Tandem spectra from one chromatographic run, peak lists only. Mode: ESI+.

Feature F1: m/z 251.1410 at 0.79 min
84.045[3]; 99.026[4]; 117.035[11]; 120.083[10]; 130.050[7]; 135.043[32]; 142.030[5]; 145.029[15]; 163.001[5]; 163.039[100]; 164.043[10]; 179.044[4]

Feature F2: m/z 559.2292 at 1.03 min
132.102[6]; 158.014[3]; 222.032[3]; 261.146[14]; 262.150[10]; 289.107[5]; 299.093[14]; 300.103[5]; 317.103[100]; 318.103[13]; 335.114[19]; 428.134[6]; 430.188[5]; 559.232[10]

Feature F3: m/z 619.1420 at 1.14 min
162.059[9]; 291.101[12]; 331.954[8]; 347.059[51]; 365.069[12]; 393.971[15]; 413.979[14]; 415.974[13]; 455.988[19]; 475.995[22]; 477.988[37]; 540.006[100]; 541.012[9]; 558.017[36]

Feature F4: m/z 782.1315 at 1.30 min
144.081[100]; 145.084[10]; 161.108[24]; 162.109[2]; 622.027[22]; 623.039[3]

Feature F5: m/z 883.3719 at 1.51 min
120.081[3]; 166.087[20]; 278.103[2]; 295.130[100]; 296.132[17]; 297.134[2]

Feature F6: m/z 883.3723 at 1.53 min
120.081[3]; 166.087[19]; 167.090[2]; 278.104[3]; 295.129[100]; 296.133[16]; 297.134[2]

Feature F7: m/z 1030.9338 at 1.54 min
166.086[10]; 295.129[100]; 296.132[15]; 297.133[2]

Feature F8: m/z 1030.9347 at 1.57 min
166.087[11]; 295.129[100]; 296.133[15]; 297.136[2]; 589.254[2]

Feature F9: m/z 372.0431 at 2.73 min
99.025[24]; 104.983[11]; 111.025[12]; 112.032[12]; 113.041[68]; 142.998[100]; 144.998[18]; 151.983[20]; 161.007[21]; 163.024[59]; 174.968[19]; 194.032[12]; 232.044[9]; 282.030[18]

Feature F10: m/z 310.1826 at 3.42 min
70.064[11]; 103.058[8]; 112.088[9]; 120.081[51]; 156.078[9]; 185.103[21]; 211.154[8]; 217.122[9]; 228.102[10]; 245.130[16]; 287.056[24]; 287.150[100]; 288.152[27]; 304.178[40]

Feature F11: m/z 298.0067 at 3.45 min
99.025[14]; 113.042[100]; 114.048[23]; 115.035[5]; 115.056[10]; 168.946[6]; 231.062[6]; 287.057[13]

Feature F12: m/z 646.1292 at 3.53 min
127.038[11]; 303.051[49]; 304.056[8]; 325.034[13]; 377.019[19]; 395.029[28]; 403.051[14]; 465.103[16]; 487.085[100]; 488.088[18]; 503.052[29]; 521.062[48]; 522.065[10]; 539.072[12]

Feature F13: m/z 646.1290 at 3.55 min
185.038[7]; 303.049[34]; 324.025[5]; 325.034[15]; 377.021[9]; 395.030[23]; 396.029[5]; 465.106[8]; 487.086[100]; 488.087[15]; 503.051[11]; 521.062[20]; 622.028[10]; 644.008[5]

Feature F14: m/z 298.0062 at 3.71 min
99.026[8]; 113.041[100]; 114.046[15]; 115.036[9]; 119.028[5]; 119.049[13]; 130.994[5]; 147.044[63]; 166.091[6]

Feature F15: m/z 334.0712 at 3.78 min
103.052[4]; 104.983[6]; 105.033[6]; 110.071[13]; 113.041[4]; 120.080[100]; 121.085[7]; 145.011[4]; 145.033[4]; 149.058[29]; 150.061[4]; 156.074[3]; 162.060[4]; 177.103[40]

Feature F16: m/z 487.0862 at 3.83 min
129.102[8]; 185.044[16]; 267.161[10]; 303.050[34]; 304.057[9]; 324.026[35]; 325.034[52]; 326.036[8]; 359.012[8]; 377.021[38]; 378.024[8]; 395.028[61]; 396.026[8]; 487.084[100]

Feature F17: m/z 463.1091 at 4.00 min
111.996[5]; 120.082[8]; 129.102[6]; 153.035[63]; 154.041[14]; 166.059[10]; 235.120[16]; 243.048[100]; 244.052[13]; 245.047[13]; 303.051[36]; 304.054[7]; 306.157[6]; 384.172[8]

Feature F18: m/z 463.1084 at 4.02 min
153.035[21]; 154.041[3]; 243.049[35]; 244.051[4]; 245.046[3]; 303.051[100]; 304.054[11]

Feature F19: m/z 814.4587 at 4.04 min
255.212[7]; 435.274[5]; 545.346[8]; 574.372[22]; 575.377[8]; 592.385[20]; 593.387[8]; 634.393[12]; 635.396[5]; 652.405[5]; 754.439[75]; 755.440[32]; 756.445[11]; 814.459[100]

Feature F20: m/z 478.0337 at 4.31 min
113.042[13]; 121.064[4]; 130.046[5]; 131.052[6]; 145.031[19]; 146.031[4]; 152.992[5]; 162.058[29]; 163.061[4]; 226.978[6]; 282.033[5]; 302.038[5]; 317.066[100]; 318.067[15]

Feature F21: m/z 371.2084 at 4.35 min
130.094[14]; 131.101[7]; 158.094[14]; 266.155[100]; 267.156[20]; 268.170[14]; 312.160[36]; 313.165[5]; 371.208[31]

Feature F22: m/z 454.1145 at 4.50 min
104.982[100]; 115.058[25]; 116.053[26]; 130.051[34]; 131.044[16]; 147.032[57]; 148.026[24]; 162.023[18]; 170.081[65]; 177.033[55]; 179.049[14]; 202.053[23]; 219.081[27]; 251.053[15]

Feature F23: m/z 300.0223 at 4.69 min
61.013[7]; 99.026[11]; 103.975[8]; 104.982[100]; 106.979[11]; 113.042[26]; 115.058[16]; 116.053[9]; 116.984[8]; 118.998[43]; 145.030[27]; 146.023[11]; 162.059[28]; 179.003[8]

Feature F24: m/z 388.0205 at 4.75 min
97.064[15]; 104.983[48]; 113.041[100]; 114.049[17]; 128.070[21]; 129.039[15]; 131.053[42]; 136.955[53]; 145.032[43]; 160.043[17]; 162.059[83]; 163.024[16]; 192.014[22]; 194.032[39]

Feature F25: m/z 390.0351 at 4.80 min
104.984[16]; 113.041[58]; 114.048[12]; 115.055[9]; 116.053[32]; 130.046[10]; 131.051[13]; 136.954[10]; 145.031[57]; 153.075[27]; 162.058[100]; 163.024[9]; 164.055[10]; 194.029[16]

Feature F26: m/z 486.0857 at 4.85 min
104.982[97]; 113.042[42]; 115.057[36]; 116.054[79]; 118.998[64]; 130.050[22]; 145.014[31]; 162.022[36]; 170.083[84]; 179.002[27]; 179.047[43]; 202.053[91]; 219.079[100]; 275.111[24]

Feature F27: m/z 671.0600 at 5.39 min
111.995[9]; 152.029[3]; 153.037[2]; 185.008[94]; 186.011[6]; 187.002[7]; 203.018[15]; 257.011[34]; 258.016[9]; 259.017[3]; 347.025[100]; 348.028[16]; 349.023[14]; 623.035[2]

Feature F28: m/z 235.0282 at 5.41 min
107.072[3]; 108.080[4]; 109.064[5]; 113.041[3]; 119.084[5]; 136.112[23]; 137.097[5]; 148.077[15]; 150.126[4]; 178.122[100]

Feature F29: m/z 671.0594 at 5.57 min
111.995[8]; 185.007[100]; 186.014[7]; 187.002[4]; 203.017[16]; 204.022[4]; 257.008[23]; 259.010[5]; 347.026[77]; 348.022[10]; 349.034[14]; 413.076[3]; 622.022[5]; 623.030[8]

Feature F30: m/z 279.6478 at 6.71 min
86.097[33]; 104.107[29]; 112.990[19]; 125.000[76]; 131.003[16]; 136.932[13]; 139.030[18]; 154.941[20]; 172.953[21]; 180.959[26]; 184.074[100]; 198.968[19]; 216.978[29]; 240.101[44]

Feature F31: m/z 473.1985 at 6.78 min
95.085[9]; 98.984[3]; 123.118[4]; 142.026[3]; 155.011[5]; 173.023[5]; 245.225[3]; 263.242[4]; 299.264[8]; 306.281[24]; 319.268[3]; 337.207[5]; 337.274[100]; 473.197[17]

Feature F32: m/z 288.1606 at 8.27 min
115.051[11]; 135.044[45]; 136.046[7]; 143.048[20]; 159.041[10]; 171.044[11]; 173.062[5]; 201.056[100]; 202.058[16]; 286.146[13]; 288.161[16]

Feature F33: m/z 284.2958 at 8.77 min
88.076[6]; 115.053[16]; 135.045[44]; 138.097[5]; 143.049[28]; 171.045[17]; 173.061[9]; 201.055[100]; 202.058[15]; 284.297[60]

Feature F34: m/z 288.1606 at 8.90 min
115.054[20]; 135.045[49]; 138.090[6]; 143.050[23]; 171.045[12]; 173.061[12]; 201.056[100]; 202.057[14]; 286.147[20]; 288.164[11]

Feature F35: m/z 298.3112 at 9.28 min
256.265[10]; 298.312[100]

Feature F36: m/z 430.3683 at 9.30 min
121.064[100]; 122.068[16]; 138.091[12]; 216.135[6]; 430.368[14]

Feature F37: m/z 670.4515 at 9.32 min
117.092[4]; 175.129[5]; 389.255[7]; 670.454[100]

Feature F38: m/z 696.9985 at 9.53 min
203.052[80]; 447.304[86]; 573.490[100]

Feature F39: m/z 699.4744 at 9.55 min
117.091[7]; 121.099[4]; 148.998[4]; 175.128[5]; 203.052[5]; 573.486[4]; 575.503[9]; 577.520[6]; 699.475[100]

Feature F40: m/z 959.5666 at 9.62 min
336.262[4]; 365.109[4]; 681.331[4]; 681.361[7]; 682.353[4]; 959.574[100]

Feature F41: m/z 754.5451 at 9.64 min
148.999[4]; 184.074[9]; 603.521[2]; 625.517[4]; 751.525[4]; 754.545[100]

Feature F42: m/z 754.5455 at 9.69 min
148.999[5]; 184.070[5]; 626.534[3]; 751.536[5]; 752.524[3]; 754.545[100]

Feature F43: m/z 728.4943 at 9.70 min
148.997[9]; 262.254[27]; 272.259[9]; 280.266[27]; 298.273[20]; 534.486[17]; 552.499[77]; 553.507[20]; 570.513[28]; 601.519[10]; 603.532[30]; 604.539[11]; 725.507[10]; 728.495[100]

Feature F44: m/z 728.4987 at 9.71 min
157.104[4]; 183.040[6]; 265.253[5]; 389.249[4]; 552.500[7]; 599.499[5]; 600.508[5]; 601.518[11]; 602.524[4]; 603.536[29]; 604.537[8]; 621.424[5]; 725.511[5]; 728.497[100]

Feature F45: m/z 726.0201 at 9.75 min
148.998[100]; 184.078[31]; 247.243[40]; 265.252[41]; 337.107[55]; 447.306[28]; 505.335[37]; 577.514[39]; 597.485[29]; 599.504[85]; 601.521[80]; 603.535[97]; 604.541[52]; 723.492[27]

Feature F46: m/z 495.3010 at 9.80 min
492.563[1]; 495.300[100]

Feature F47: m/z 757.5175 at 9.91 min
184.073[18]; 203.052[3]; 447.294[6]; 487.330[2]; 563.379[4]; 753.526[3]; 754.499[3]; 754.550[4]; 755.459[4]; 757.516[100]

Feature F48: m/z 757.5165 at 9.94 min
175.134[2]; 184.072[21]; 389.249[3]; 505.335[2]; 563.376[3]; 754.535[2]; 755.461[2]; 757.519[100]

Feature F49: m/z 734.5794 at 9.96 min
117.090[7]; 184.073[11]; 264.271[14]; 265.254[9]; 282.281[54]; 300.292[18]; 536.503[23]; 550.483[11]; 551.487[28]; 552.486[10]; 554.514[100]; 555.521[40]; 572.520[29]; 573.527[12]

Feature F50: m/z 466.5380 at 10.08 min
303.054[16]; 466.536[100]

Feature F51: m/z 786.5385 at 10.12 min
99.080[2]; 117.090[3]; 157.102[2]; 184.073[10]; 186.125[2]; 233.173[2]; 389.251[3]; 447.292[3]; 505.334[2]; 563.378[4]; 564.376[2]; 621.414[3]; 737.495[2]; 786.539[100]

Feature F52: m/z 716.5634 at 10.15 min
203.058[4]; 264.271[8]; 272.259[10]; 282.279[20]; 283.287[4]; 300.294[4]; 518.494[8]; 536.504[100]; 537.509[39]; 538.504[7]; 554.515[32]; 555.520[12]; 575.506[5]; 577.518[4]

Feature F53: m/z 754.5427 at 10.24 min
148.997[28]; 184.074[8]; 313.276[10]; 335.260[7]; 337.106[8]; 603.536[8]; 625.513[17]; 626.524[8]; 751.528[33]; 752.521[17]; 754.544[100]

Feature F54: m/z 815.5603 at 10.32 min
99.081[2]; 117.089[2]; 157.105[3]; 175.134[3]; 186.125[2]; 215.145[3]; 337.100[2]; 447.293[3]; 505.334[3]; 563.383[2]; 679.455[3]; 689.640[2]; 795.545[2]; 815.560[100]

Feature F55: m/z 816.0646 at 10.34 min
115.076[3]; 184.073[2]; 186.126[5]; 313.198[2]; 389.255[2]; 447.292[3]; 505.334[4]; 563.381[3]; 621.427[3]; 679.463[4]; 688.625[3]; 795.548[2]; 814.557[11]; 816.062[100]

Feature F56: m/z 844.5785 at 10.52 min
117.091[4]; 157.102[4]; 175.133[4]; 186.124[3]; 233.177[3]; 244.164[3]; 447.294[5]; 505.337[4]; 563.372[4]; 621.424[5]; 679.461[3]; 680.460[3]; 701.651[3]; 844.582[100]

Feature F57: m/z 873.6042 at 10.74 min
117.093[3]; 175.133[3]; 186.125[3]; 215.143[3]; 273.191[3]; 447.289[4]; 505.337[3]; 563.383[2]; 621.417[4]; 622.423[3]; 679.458[4]; 737.508[3]; 871.124[2]; 873.602[100]

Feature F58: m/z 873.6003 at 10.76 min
99.083[3]; 117.093[2]; 389.253[3]; 447.294[3]; 563.378[4]; 575.497[2]; 621.420[3]; 679.455[3]; 680.459[3]; 737.498[4]; 795.557[3]; 796.565[2]; 853.595[2]; 873.600[100]

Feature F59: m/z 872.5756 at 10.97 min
200.122[6]; 417.251[6]; 475.287[7]; 591.371[7]; 707.447[6]; 765.503[6]; 870.101[5]; 872.574[100]

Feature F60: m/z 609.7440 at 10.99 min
282.281[5]; 609.747[100]

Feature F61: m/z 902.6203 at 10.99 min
117.091[7]; 157.104[4]; 157.126[2]; 215.149[3]; 447.294[3]; 563.384[4]; 601.530[3]; 621.416[5]; 679.456[3]; 737.506[4]; 795.538[3]; 900.142[2]; 900.643[2]; 902.622[100]

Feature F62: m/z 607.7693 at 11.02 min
438.300[97]; 505.329[97]; 605.423[100]

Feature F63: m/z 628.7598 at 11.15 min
331.214[4]; 409.771[4]; 447.294[4]; 621.409[4]; 628.760[100]

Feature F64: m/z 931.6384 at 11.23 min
87.044[4]; 99.082[3]; 115.076[4]; 117.088[5]; 157.104[4]; 601.513[3]; 679.465[4]; 911.622[3]; 929.674[3]; 931.639[100]

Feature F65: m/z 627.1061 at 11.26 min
389.258[12]; 447.296[21]; 467.307[15]; 505.343[15]; 612.423[13]; 623.034[15]; 624.038[100]; 625.036[13]

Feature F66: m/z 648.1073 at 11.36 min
337.104[10]; 380.248[5]; 648.107[100]

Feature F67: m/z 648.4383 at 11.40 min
157.127[3]; 337.101[3]; 409.772[4]; 496.824[3]; 648.442[100]

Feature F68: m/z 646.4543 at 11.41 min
380.247[63]; 389.255[43]; 447.292[100]; 467.316[70]; 505.331[57]; 554.374[56]; 563.384[48]

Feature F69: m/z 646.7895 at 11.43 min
342.216[42]; 371.237[100]; 380.751[57]; 389.251[77]; 410.269[52]; 438.292[85]; 447.296[78]; 467.810[50]; 505.336[66]; 563.367[78]; 621.414[88]

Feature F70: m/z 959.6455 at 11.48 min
99.081[5]; 115.075[3]; 157.123[3]; 447.293[3]; 475.299[6]; 533.327[7]; 534.329[4]; 649.428[4]; 707.452[5]; 766.509[3]; 823.542[5]; 957.174[4]; 957.657[6]; 959.640[100]

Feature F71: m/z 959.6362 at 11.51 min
87.046[4]; 117.092[4]; 157.124[4]; 186.124[4]; 417.247[4]; 475.298[3]; 591.370[6]; 649.416[4]; 707.453[8]; 765.505[5]; 823.546[5]; 905.751[5]; 957.667[6]; 959.638[100]

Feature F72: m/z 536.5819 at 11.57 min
203.053[8]; 282.279[11]; 284.292[9]; 426.801[5]; 536.579[100]

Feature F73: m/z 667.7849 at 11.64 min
117.091[4]; 380.246[4]; 475.285[4]; 525.354[4]; 568.376[4]; 621.418[3]; 667.788[100]

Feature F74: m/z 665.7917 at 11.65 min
380.253[66]; 438.287[100]; 452.289[91]; 505.333[97]; 621.421[80]; 652.113[91]

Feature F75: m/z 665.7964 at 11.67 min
380.250[67]; 389.254[76]; 409.264[62]; 409.770[59]; 438.289[69]; 447.291[64]; 467.313[95]; 467.818[52]; 475.291[59]; 505.342[100]; 563.376[79]; 621.419[51]; 651.440[77]; 651.772[83]

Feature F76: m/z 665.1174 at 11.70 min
117.091[32]; 157.103[34]; 371.246[38]; 380.247[38]; 394.240[35]; 410.272[41]; 438.293[38]; 447.295[100]; 467.311[66]; 525.859[36]; 563.378[36]; 621.415[33]; 649.411[38]; 663.477[35]

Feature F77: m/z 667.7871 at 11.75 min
311.297[2]; 389.254[4]; 409.266[2]; 438.291[2]; 438.791[2]; 447.295[5]; 467.315[2]; 467.810[3]; 475.289[2]; 496.325[2]; 505.337[4]; 621.409[2]; 651.772[2]; 667.785[100]

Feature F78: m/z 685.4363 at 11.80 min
609.396[1]; 685.436[100]

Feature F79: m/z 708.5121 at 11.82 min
439.204[14]; 495.268[65]; 496.266[18]; 497.278[4]; 551.329[93]; 552.331[36]; 553.338[5]; 607.392[100]; 608.396[43]; 609.401[11]; 663.454[78]; 664.461[39]; 665.460[8]; 705.447[4]

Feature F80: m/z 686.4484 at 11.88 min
394.251[3]; 417.246[3]; 481.306[4]; 533.324[3]; 649.402[4]; 670.775[4]; 683.445[6]; 686.447[100]

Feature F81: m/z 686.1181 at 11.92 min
417.247[6]; 423.262[6]; 452.286[8]; 475.296[6]; 533.337[7]; 539.355[6]; 539.850[6]; 591.375[5]; 649.421[8]; 670.786[12]; 671.125[9]; 672.125[6]; 683.446[6]; 686.120[100]

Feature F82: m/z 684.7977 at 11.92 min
175.135[32]; 200.122[34]; 423.267[40]; 438.297[58]; 496.325[40]; 510.826[34]; 670.786[100]; 671.117[92]

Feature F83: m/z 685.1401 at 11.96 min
422.259[58]; 467.315[62]; 563.381[52]; 670.789[100]; 671.120[64]; 679.461[50]

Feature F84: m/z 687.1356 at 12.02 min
273.186[2]; 351.225[3]; 380.249[2]; 409.266[3]; 438.293[2]; 447.299[3]; 467.314[5]; 621.429[4]; 679.468[2]; 685.434[14]; 687.138[100]

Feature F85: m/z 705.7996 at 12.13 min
452.284[8]; 510.340[6]; 510.834[7]; 533.340[7]; 641.498[8]; 642.519[5]; 690.125[8]; 690.466[12]; 690.794[5]; 703.546[15]; 705.799[100]

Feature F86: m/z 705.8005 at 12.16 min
394.246[11]; 417.244[5]; 452.282[6]; 481.308[6]; 481.804[5]; 568.375[4]; 641.512[23]; 642.517[5]; 650.420[4]; 690.128[5]; 690.461[12]; 703.548[17]; 705.798[100]

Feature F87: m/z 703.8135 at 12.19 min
87.046[66]; 423.264[88]; 452.288[72]; 510.326[79]; 533.339[100]; 591.373[52]; 690.474[94]; 690.793[57]

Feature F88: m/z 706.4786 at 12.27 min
583.387[6]; 591.362[5]; 703.550[26]; 704.547[12]; 706.483[100]

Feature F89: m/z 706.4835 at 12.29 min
99.083[5]; 351.231[4]; 409.265[5]; 438.281[5]; 612.422[5]; 690.128[5]; 690.470[5]; 703.548[17]; 704.546[10]; 706.485[100]

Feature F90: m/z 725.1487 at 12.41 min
148.997[17]; 423.267[6]; 481.297[5]; 591.383[5]; 597.485[8]; 599.500[11]; 600.503[6]; 685.438[7]; 686.450[6]; 706.149[7]; 723.495[5]; 725.147[100]

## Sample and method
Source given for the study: food metagenome
Acquired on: maXis
This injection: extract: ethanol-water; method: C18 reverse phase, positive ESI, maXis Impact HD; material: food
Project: GFOP - Food - Plate1-26;28
Keywords: Food, Global FoodOmics, GFOP, Beverage
